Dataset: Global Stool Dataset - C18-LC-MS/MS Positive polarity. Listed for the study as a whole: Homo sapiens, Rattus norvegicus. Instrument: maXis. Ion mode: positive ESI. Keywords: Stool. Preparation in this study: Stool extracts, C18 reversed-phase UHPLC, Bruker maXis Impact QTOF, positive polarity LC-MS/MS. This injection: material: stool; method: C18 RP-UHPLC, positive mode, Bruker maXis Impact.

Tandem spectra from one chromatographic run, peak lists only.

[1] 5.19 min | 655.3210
- 180.1025=100
- 655.3222=45
- 344.1738=44
- 530.2347=36
- 345.1801=27
- 470.2712=21
- 343.1678=21
- 531.2415=18
- 181.1063=10
- 305.1905=10
- 168.1051=9
- 471.2772=9
- 346.1849=8
- 469.2599=8
- 637.3159=7
- 166.0855=7
- 528.2869=6
- 293.1519=6
- 303.1705=5
- 652.3641=5
- 638.3130=5
- 653.3760=5
- 468.2448=5
- 126.0915=5
- 653.3114=5
- 335.2050=5
- 210.1124=4
- 120.0843=4
- 527.2874=4
- 532.2308=4
- 512.2249=4
- 279.1640=4
- 360.1666=4
- 173.1211=4
- 464.2227=4
- 219.1500=4

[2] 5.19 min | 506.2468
- 202.0647=100
- 180.1028=59
- 156.0603=19
- 168.0997=14
- 210.1227=12
- 236.0908=10
- 166.0859=10
- 203.0720=10
- 110.0743=9
- 126.0931=9
- 361.1464=9
- 120.0829=9
- 152.0677=7
- 503.3101=7
- 108.0837=7
- 181.1066=7
- 211.1276=6
- 303.1851=6
- 504.2167=6
- 332.1257=6
- 205.1045=6
- 234.1174=6
- 347.1671=6
- 114.1032=6
- 195.0708=6
- 335.1238=6
- 199.1126=5
- 379.1545=5
- 393.1561=5
- 116.0740=5
- 353.1376=5
- 425.2249=5
- 136.0765=5
- 139.0364=5
- 344.1790=5
- 503.2711=5

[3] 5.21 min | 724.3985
- 724.4008=100
- 599.3149=58
- 474.2281=30
- 600.3164=21
- 180.1029=9
- 475.2301=6
- 601.3153=6
- 722.3779=6
- 473.2216=5
- 303.1726=4
- 476.2383=4
- 126.0927=3
- 307.1331=3
- 598.3005=2
- 470.2708=2
- 293.1887=2
- 120.0822=2
- 345.1818=2
- 472.2170=2
- 598.1905=2
- 721.3978=2
- 419.2202=2
- 432.2131=2
- 134.1022=2
- 150.0917=2
- 305.1929=2
- 210.1138=2
- 309.1461=2
- 166.0846=2
- 289.1192=2
- 237.0912=2
- 373.2170=2
- 595.3647=2
- 392.1289=1
- 317.2089=1
- 310.1185=1

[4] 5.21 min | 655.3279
- 180.1036=100
- 344.1737=26
- 527.2913=19
- 530.2380=18
- 305.1903=18
- 653.3767=15
- 345.1834=14
- 532.2655=13
- 343.1664=13
- 470.2737=11
- 351.1589=9
- 120.0775=9
- 194.1230=9
- 402.2053=8
- 166.0872=8
- 181.1063=8
- 532.2294=8
- 346.1873=7
- 528.2945=7
- 303.1707=7
- 469.2593=7
- 637.3140=7
- 652.3814=7
- 301.1570=7
- 468.2482=7
- 134.0940=7
- 319.2113=7
- 299.1811=7
- 126.0901=7
- 273.1194=6
- 364.1289=6
- 275.1389=6
- 168.1035=6
- 319.1528=6
- 341.1354=6
- 323.0879=6

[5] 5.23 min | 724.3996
- 724.3991=100
- 599.3148=83
- 474.2289=41
- 600.3168=31
- 475.2311=11
- 601.3210=6
- 307.1328=6
- 180.1022=5
- 303.1721=4
- 345.1818=4
- 309.1458=3
- 166.0874=3
- 473.2220=2
- 476.2321=2
- 327.1731=2
- 722.3794=2
- 470.2692=2
- 595.3571=2
- 308.1311=2
- 581.3013=2
- 602.3161=2

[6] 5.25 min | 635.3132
- 510.2292=100
- 511.2312=31
- 635.3123=31
- 343.1328=31
- 344.1765=15
- 512.2358=9
- 344.1359=7
- 345.1796=4
- 180.1043=3
- 450.2062=3
- 513.2370=2
- 492.2177=2
- 469.2598=2

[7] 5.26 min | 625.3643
- 468.2543=100
- 593.3392=72
- 344.1759=39
- 469.2575=33
- 594.3425=27
- 343.1691=17
- 301.1566=13
- 466.2378=11
- 345.1792=9
- 329.1523=7
- 470.2599=7
- 467.2421=6
- 595.3446=5
- 591.3240=4
- 377.1745=3
- 302.1598=3
- 180.1030=3
- 289.1561=3
- 625.3647=3
- 500.2783=2
- 502.2583=2

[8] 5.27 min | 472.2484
- 180.1036=100
- 347.1633=19
- 303.1729=18
- 181.1059=12
- 168.0668=8
- 124.0774=5
- 304.1763=4
- 348.1672=4
- 345.1843=4

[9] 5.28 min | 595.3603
- 470.2745=100
- 344.1794=87
- 345.1861=81
- 595.3597=73
- 343.1705=59
- 471.2751=59
- 593.3427=34
- 346.1877=26
- 468.2548=19
- 469.2616=19
- 166.0878=9
- 472.2767=8
- 180.1032=6
- 285.1624=5
- 126.0926=5
- 303.1735=4
- 347.1895=3
- 271.1459=3
- 325.1583=2

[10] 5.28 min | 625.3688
- 468.2564=100
- 593.3420=67
- 344.1774=40
- 469.2594=25
- 594.3437=22
- 343.1689=13
- 301.1581=13
- 345.1805=9
- 470.2613=6
- 329.1532=6
- 595.3467=5
- 466.2386=4
- 180.1036=4
- 289.1575=3
- 467.2450=3
- 302.1604=2

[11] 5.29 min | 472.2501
- 180.1038=100
- 347.1635=16
- 303.1732=16
- 181.1066=12
- 168.0662=7
- 124.0769=4
- 345.1836=4
- 348.1670=3
- 304.1765=3

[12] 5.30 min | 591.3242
- 470.2740=100
- 344.1793=85
- 345.1860=76
- 343.1703=57
- 468.2547=19
- 469.2622=18
- 166.0877=6
- 180.1032=4
- 126.0929=3
- 285.1628=3
- 303.1725=3
- 346.1853=3
- 471.2742=3
- 271.1464=3

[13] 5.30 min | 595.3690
- 470.2778=100
- 471.2776=86
- 345.1884=81
- 595.3632=79
- 344.1785=73
- 346.1895=41
- 343.1700=26
- 593.3427=22
- 166.0883=20
- 472.2781=14
- 180.1038=10
- 469.2623=10
- 126.0931=10
- 468.2554=9
- 303.1742=8
- 470.9893=6
- 347.1913=5
- 285.1637=5
- 327.1743=4
- 345.7984=4
- 178.0885=3

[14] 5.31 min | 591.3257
- 470.2766=100
- 345.1879=77
- 344.1797=77
- 343.1709=39
- 469.2633=13
- 468.2564=12
- 166.0885=9
- 180.1040=4
- 126.0931=4
- 303.1747=4
- 285.1633=3
- 471.2763=3
- 470.9865=2
- 346.1870=2

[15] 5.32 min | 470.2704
- 180.1038=100
- 345.1860=62
- 168.1021=51
- 470.2729=34
- 303.1730=23
- 346.1893=21
- 347.1651=18
- 181.1039=13
- 124.0760=13
- 108.0813=11
- 293.1894=11
- 111.0480=9
- 168.0663=9
- 150.0924=8
- 139.0399=8
- 275.1800=8
- 166.0879=8
- 272.1632=7
- 169.1071=7
- 344.1770=7
- 227.1114=6
- 285.1661=6
- 136.1151=5
- 257.1330=5
- 288.1285=5
- 162.0932=5
- 205.1600=5
- 159.1188=5
- 221.1299=5
- 348.1688=5
- 157.0659=5
- 108.0438=5
- 140.9870=5
- 295.1309=5
- 181.0491=4
- 413.2028=4

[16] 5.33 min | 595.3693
- 470.2791=100
- 471.2785=90
- 345.1895=83
- 595.3639=77
- 346.1904=45
- 166.0887=26
- 344.1782=23
- 472.2787=16
- 126.0930=13
- 180.1041=12
- 470.9923=10
- 303.1740=9
- 343.1696=7
- 347.1920=7
- 345.8018=5
- 285.1635=4
- 327.1751=4
- 178.0884=4
- 593.3431=4
- 469.2621=3
- 468.2560=3
- 167.0912=2

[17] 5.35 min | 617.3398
- 617.3386=100
- 492.2558=94
- 190.0867=55
- 202.0879=51
- 327.1713=36
- 493.2547=29
- 367.1693=27
- 315.1716=25
- 148.0753=21
- 316.1776=20
- 470.2740=19
- 345.1856=17
- 368.1732=17
- 180.1051=16
- 328.1768=15
- 383.1324=13
- 401.1451=12
- 203.0892=12
- 595.3532=11
- 181.1072=11
- 281.1675=11
- 325.1558=11
- 596.3687=11
- 191.0891=10
- 323.1771=10
- 509.2162=10
- 508.2209=10
- 314.1537=9
- 166.0894=9
- 448.2742=9
- 440.2180=8
- 126.0956=8
- 449.2728=8
- 229.1568=8
- 472.2581=8
- 490.2539=8

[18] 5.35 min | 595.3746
- 470.2799=100
- 471.2794=88
- 345.1904=81
- 595.3658=78
- 346.1913=44
- 166.0892=24
- 472.2793=16
- 344.1784=13
- 180.1045=11
- 126.0934=11
- 303.1750=8
- 470.9931=7
- 347.1920=6
- 345.8016=4
- 285.1645=4
- 343.1706=4
- 178.0887=4
- 327.1756=4
- 593.3439=3
- 167.0916=2

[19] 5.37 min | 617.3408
- 617.3412=100
- 492.2541=95
- 202.0853=75
- 315.1747=62
- 180.1050=50
- 190.0860=45
- 327.1731=43
- 493.2586=39
- 367.1704=30
- 148.0744=30
- 470.2727=25
- 368.1630=20
- 281.1662=19
- 345.1957=17
- 313.1552=15
- 595.3629=15
- 126.0969=15
- 259.1500=13
- 490.2512=13
- 166.0877=12
- 401.1393=12
- 383.1344=12
- 615.3274=11
- 448.2605=11
- 328.1751=10
- 358.1312=10
- 491.2526=10
- 363.2111=10
- 573.3453=10
- 159.0907=9
- 474.2765=9
- 343.1764=9
- 498.3098=9
- 145.0620=9
- 408.2316=9
- 510.2256=9

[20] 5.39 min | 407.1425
- 286.0301=100
- 288.0284=29
- 318.0561=23
- 258.0354=22
- 287.0333=18
- 260.0340=7
- 320.0555=7
- 259.0383=6
- 346.0925=5
- 364.1007=5
- 166.0849=4
- 407.1453=3
- 319.0625=3
- 180.1028=3
- 157.1072=3
- 282.1310=2
- 328.2033=2
- 289.1564=2
- 203.0804=2
- 206.0933=2
- 173.0848=2
- 236.0723=2
- 349.1221=2
- 229.0224=2
- 405.2283=2
- 128.0675=2
- 251.0580=2
- 297.1191=2
- 348.0889=2

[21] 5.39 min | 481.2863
- 315.2364=100
- 309.1900=52
- 243.1410=51
- 187.1502=51
- 375.2599=45
- 369.2111=44
- 161.1335=39
- 145.1034=38
- 327.1993=37
- 245.1570=36
- 173.1345=36
- 171.1194=36
- 159.1190=35
- 281.1933=33
- 323.2031=33
- 213.1299=33
- 233.1557=33
- 273.1868=33
- 339.2376=33
- 403.2545=32
- 227.1456=32
- 385.2431=31
- 345.2108=31
- 303.1653=30
- 157.1028=27
- 351.2002=27
- 257.1570=27
- 367.2319=26
- 325.2204=26
- 305.1890=25
- 191.1084=25
- 316.2407=25
- 297.1873=25
- 267.1788=24
- 119.0870=23
- 199.1505=23

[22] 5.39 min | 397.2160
- 272.1328=100
- 166.0902=93
- 309.1293=46
- 107.0503=43
- 273.1618=38
- 231.1547=33
- 378.2393=32
- 155.0702=32
- 215.0845=32
- 275.1070=31
- 246.0549=30
- 180.1037=29
- 245.1599=29
- 395.2432=28
- 245.1235=28
- 212.1114=28
- 241.1284=28
- 194.1141=27
- 187.1155=26
- 219.0918=26
- 351.1789=26
- 133.0893=26
- 323.1132=26
- 333.2289=26
- 276.1273=25
- 252.1275=25
- 169.1019=25
- 170.0682=24
- 93.0807=23
- 363.1387=23
- 261.0692=23
- 273.1340=23
- 395.1407=23
- 145.1051=22
- 249.0793=22
- 330.1797=22

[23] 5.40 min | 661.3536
- 180.1043=100
- 353.1776=74
- 303.1759=71
- 181.1398=69
- 331.1734=61
- 308.1166=51
- 335.1732=51
- 206.0853=51
- 433.2092=50
- 519.2473=49
- 276.0887=45
- 314.1395=45
- 393.1718=45
- 518.2480=43
- 304.1754=42
- 536.2634=42
- 168.1066=40
- 500.2450=40
- 194.0821=39
- 434.2007=38
- 643.3430=37
- 207.1138=37
- 415.1891=34
- 351.1568=32
- 305.1939=32
- 644.3187=32
- 520.2572=31
- 431.1897=31
- 450.1957=30
- 272.1384=29
- 432.1951=29
- 247.1287=29
- 166.0883=28
- 309.1195=28
- 447.2005=28
- 626.3222=27

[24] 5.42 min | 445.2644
- 430.3374=100
- 128.0724=18
- 273.2259=12
- 431.3406=9
- 161.1333=9
- 255.2148=9
- 428.3193=4
- 180.1040=4
- 271.2086=4
- 147.1195=4
- 156.1049=3
- 140.1066=3
- 429.3184=3

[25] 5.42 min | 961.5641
- 375.2544=100
- 180.1037=76
- 481.2850=68
- 403.2502=54
- 445.2629=52
- 474.2666=41
- 315.2329=39
- 369.2106=38
- 303.1664=34
- 409.2438=32
- 385.2387=29
- 595.3510=28
- 596.3599=28
- 155.0725=28
- 369.2525=25
- 339.2327=25
- 446.2737=24
- 463.2768=24
- 482.2948=24
- 181.0491=24
- 245.1143=24
- 191.0931=23
- 475.2677=22
- 357.2443=22
- 358.2448=21
- 376.2633=21
- 405.2308=21
- 229.1566=20
- 452.2193=20
- 367.2286=20
- 387.2199=20
- 205.1085=20
- 351.1956=19
- 325.2062=19
- 430.3004=19
- 297.2032=18

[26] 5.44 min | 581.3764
- 456.2925=100
- 581.3771=69
- 331.2055=42
- 180.1039=30
- 457.2968=27
- 126.0914=10
- 152.1113=9
- 164.1050=9
- 168.1060=8
- 181.1045=8
- 332.2109=7
- 260.1352=7
- 344.1894=7
- 290.1068=6
- 458.2890=6
- 391.2246=6
- 345.1861=6
- 220.1102=6
- 166.0919=6
- 407.2146=6
- 330.1986=5
- 120.0830=5
- 164.0724=5
- 205.1177=5
- 327.1312=5
- 231.1171=5
- 303.1654=5
- 494.2762=5
- 153.1188=5
- 293.1383=5
- 397.2166=5
- 215.0827=5
- 370.2320=5
- 471.2222=5
- 162.0927=5
- 320.1478=5

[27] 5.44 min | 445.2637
- 430.3363=100
- 273.2253=31
- 428.3206=17
- 255.2131=14
- 128.0731=14
- 161.1341=11
- 429.3236=9
- 431.3380=9
- 383.2990=7
- 156.1032=5
- 412.3287=4
- 147.1171=4
- 180.1057=4
- 271.2106=3
- 145.1035=3
- 165.0930=3
- 140.1074=3
- 100.0769=3
- 168.1044=3
- 135.0766=3
- 133.1013=3
- 173.1335=2
- 135.1168=2
- 163.1124=2
- 274.2284=2
- 179.1109=2

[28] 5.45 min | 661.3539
- 180.1031=100
- 353.1738=69
- 166.0879=67
- 411.1801=54
- 518.2526=46
- 335.1615=46
- 206.0861=43
- 331.1691=38
- 303.1793=35
- 500.2397=33
- 482.2322=33
- 643.3361=29
- 181.1316=27
- 501.2427=27
- 159.0904=27
- 263.1374=27
- 295.1676=27
- 168.1051=26
- 519.2593=26
- 342.1415=24
- 607.3220=24
- 351.1551=24
- 317.1575=23
- 184.0995=22
- 181.1088=22
- 291.1747=22
- 275.1458=21
- 289.1588=21
- 182.1070=21
- 354.1786=21
- 305.1788=20
- 659.3342=20
- 400.2311=20
- 451.2149=20
- 308.1133=19
- 271.0979=19

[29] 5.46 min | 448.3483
- 430.3377=100
- 273.2250=31
- 431.3409=31
- 161.1338=20
- 428.3216=16
- 448.3468=15
- 255.2139=15
- 128.0721=10
- 274.2269=8
- 156.1039=6
- 432.3434=6
- 383.2974=6
- 429.3252=5
- 100.0774=4
- 412.3255=3
- 256.2182=3
- 162.1378=3
- 180.1023=3
- 140.1091=3
- 147.1193=3
- 159.1179=3
- 165.0931=2
- 107.0864=2
- 158.1200=2
- 161.0976=2
- 271.2083=2
- 384.3047=2

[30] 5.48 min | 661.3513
- 180.1033=100
- 411.1874=53
- 518.2588=53
- 331.1681=45
- 308.1168=38
- 360.1544=37
- 482.2379=36
- 303.1747=35
- 168.1064=32
- 536.2758=30
- 194.0862=30
- 343.1948=29
- 607.3049=28
- 294.1006=27
- 500.2581=27
- 289.1541=26
- 416.1998=26
- 275.1406=26
- 335.1649=26
- 206.0842=26
- 305.1883=25
- 353.1765=25
- 236.0943=25
- 126.0927=25
- 164.0730=25
- 293.1878=25
- 337.1826=25
- 483.2398=25
- 212.0938=25
- 470.2581=24
- 417.1921=24
- 291.1733=23
- 376.1363=23
- 314.1393=23
- 431.1865=22
- 519.2429=22

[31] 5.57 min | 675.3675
- 324.1111=100
- 518.2554=91
- 228.0887=50
- 180.1043=47
- 500.2459=47
- 126.0925=42
- 273.1633=36
- 182.0827=35
- 519.2596=34
- 431.1904=26
- 516.2471=23
- 659.3354=23
- 445.1666=21
- 416.2246=21
- 482.2377=19
- 321.1492=19
- 166.0859=19
- 458.2386=18
- 306.1011=17
- 305.1543=17
- 210.1162=17
- 409.1612=17
- 532.2721=17
- 236.0962=16
- 498.2288=15
- 617.3242=15
- 291.1748=15
- 641.3164=15
- 168.1018=15
- 372.1976=15
- 446.1745=14
- 474.2249=14
- 560.3064=14
- 534.2466=14
- 339.1386=14
- 349.1398=14

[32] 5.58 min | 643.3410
- 303.1759=100
- 180.1039=99
- 466.2383=52
- 503.2505=41
- 484.2554=39
- 502.2568=38
- 305.1899=36
- 168.1003=34
- 500.2407=33
- 344.1806=32
- 359.1598=32
- 417.1989=29
- 126.0913=29
- 625.3446=29
- 399.1952=28
- 292.1246=28
- 591.3290=28
- 483.2256=27
- 166.0878=27
- 433.2050=26
- 609.3270=26
- 301.1583=24
- 415.1953=24
- 291.1727=23
- 377.1768=23
- 194.0802=22
- 592.3339=22
- 417.2417=22
- 482.2314=22
- 221.1326=21
- 136.0774=21
- 206.0814=20
- 287.1353=20
- 304.1751=20
- 641.3503=20
- 511.2602=20

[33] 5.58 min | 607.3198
- 180.1036=100
- 303.1724=36
- 301.1588=25
- 468.2462=20
- 482.2318=20
- 466.2351=20
- 181.1062=19
- 315.1372=19
- 607.3262=16
- 464.2197=13
- 315.1758=13
- 304.1793=13
- 168.1037=12
- 593.3477=12
- 358.1793=11
- 182.0824=11
- 345.1820=10
- 289.1275=10
- 359.1762=10
- 152.0712=10
- 340.1455=10
- 293.1876=9
- 605.2526=9
- 484.2445=9
- 302.1571=9
- 316.1400=8
- 339.1161=8
- 441.2658=8
- 166.0877=8
- 486.2690=8
- 389.1829=8
- 604.2997=8
- 605.1662=8
- 257.1657=8
- 313.1354=8
- 452.2180=7

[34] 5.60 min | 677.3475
- 324.1107=100
- 518.2561=80
- 180.1038=77
- 500.2457=49
- 126.0925=43
- 291.1696=42
- 522.2302=38
- 303.1720=37
- 659.3414=36
- 228.0872=36
- 273.1620=33
- 331.1722=33
- 417.2199=32
- 306.1013=31
- 519.2585=30
- 431.1833=30
- 194.1167=29
- 325.1163=29
- 415.2012=28
- 482.2298=27
- 168.1036=26
- 329.1563=26
- 307.1469=26
- 222.0822=26
- 501.2454=25
- 371.1900=23
- 164.0727=23
- 275.1461=23
- 552.2651=22
- 534.2417=22
- 553.2707=22
- 237.0665=21
- 188.0933=21
- 196.0959=21
- 290.1654=21
- 532.2771=20

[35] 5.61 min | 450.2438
- 430.3360=100
- 325.1581=83
- 431.3399=45
- 128.0723=27
- 429.3226=25
- 110.0724=20
- 326.1592=19
- 180.1036=17
- 273.2236=16
- 450.2406=11
- 310.1315=10
- 327.1387=10
- 255.2142=9
- 432.3479=9
- 406.3106=9
- 156.0793=9
- 168.1044=9
- 166.0893=7
- 161.1331=6
- 126.0931=6
- 162.1384=6
- 448.3339=6
- 183.1187=6
- 129.0723=6
- 369.1660=5
- 181.1071=5
- 156.1060=5
- 256.2139=5
- 274.2280=5
- 175.0940=4
- 144.0861=4
- 146.0587=4
- 250.1166=4
- 251.1197=4
- 334.1939=4
- 150.0925=4

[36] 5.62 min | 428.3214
- 428.3236=100
- 161.1337=72
- 273.2256=60
- 180.1039=51
- 412.3302=38
- 168.0976=30
- 307.0881=30
- 137.0581=29
- 163.1155=28
- 302.1685=28
- 255.2119=26
- 426.2998=26
- 285.1646=25
- 202.0877=24
- 147.1154=24
- 160.0494=23
- 145.1056=21
- 230.1246=21
- 344.1568=21
- 304.1678=21
- 115.0526=20
- 166.0623=19
- 143.0879=19
- 284.1479=19
- 302.1402=19
- 312.1710=19
- 150.0997=19
- 173.1398=18
- 128.0690=18
- 193.1238=18
- 412.2621=18
- 166.0921=18
- 410.2384=18
- 426.3565=18
- 244.1441=17
- 303.2187=17

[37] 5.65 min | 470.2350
- 345.1489=100
- 180.1036=39
- 346.1518=26
- 168.1025=5
- 347.1586=5
- 327.1384=5
- 181.1056=4
- 303.1763=3
- 266.1187=3
- 285.1288=3
- 348.1536=3
- 166.0880=3
- 162.0934=3
- 284.1267=3
- 126.0951=2
- 293.1874=2
- 317.1494=2
- 328.1368=2
- 168.0685=2
- 120.0812=2
- 227.1187=2
- 138.0554=2

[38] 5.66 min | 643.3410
- 180.1023=100
- 303.1720=61
- 315.1711=30
- 500.2462=24
- 126.0924=24
- 359.1642=24
- 193.1380=23
- 395.1862=22
- 466.2433=22
- 289.1602=22
- 365.1783=22
- 168.1031=21
- 433.2020=21
- 415.1948=21
- 502.2564=20
- 277.1557=19
- 516.2413=19
- 484.2505=18
- 375.1600=18
- 467.2310=17
- 347.1618=17
- 166.0886=17
- 607.3280=16
- 290.1045=16
- 483.2323=16
- 291.1773=16
- 332.1771=16
- 482.2397=16
- 162.0929=15
- 377.1778=15
- 301.1551=15
- 519.2673=15
- 399.1941=14
- 563.3326=14
- 305.1870=14
- 440.2268=14

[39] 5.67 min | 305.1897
- 180.1039=100
- 182.1195=35
- 122.0958=33
- 138.0923=30
- 164.0730=21
- 124.0784=16
- 181.1053=16
- 136.1150=16
- 245.1624=15
- 136.0772=15
- 121.0904=14
- 120.0853=13
- 107.0717=10
- 108.0822=10
- 247.1864=10
- 162.0915=9
- 183.1255=9
- 105.0715=9
- 126.0925=9
- 134.0974=9
- 164.1083=8
- 145.1060=8
- 151.0812=7
- 135.1133=7
- 119.0874=7
- 171.1074=7
- 287.1409=6
- 109.0907=6
- 166.0897=6
- 263.0842=6
- 159.1145=6
- 132.0901=6
- 165.1000=6
- 195.0907=6
- 132.9914=5
- 181.1382=5

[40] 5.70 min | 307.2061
- 182.1201=100
- 122.0986=74
- 247.1836=19
- 164.1087=15
- 183.1225=12
- 180.1038=8
- 136.1146=6
- 123.1011=6
- 126.0930=5
- 108.0830=4
- 220.1347=3
- 121.0906=3
- 110.0968=3
- 165.0930=3
- 105.0709=2
- 248.1865=2
- 165.1109=2
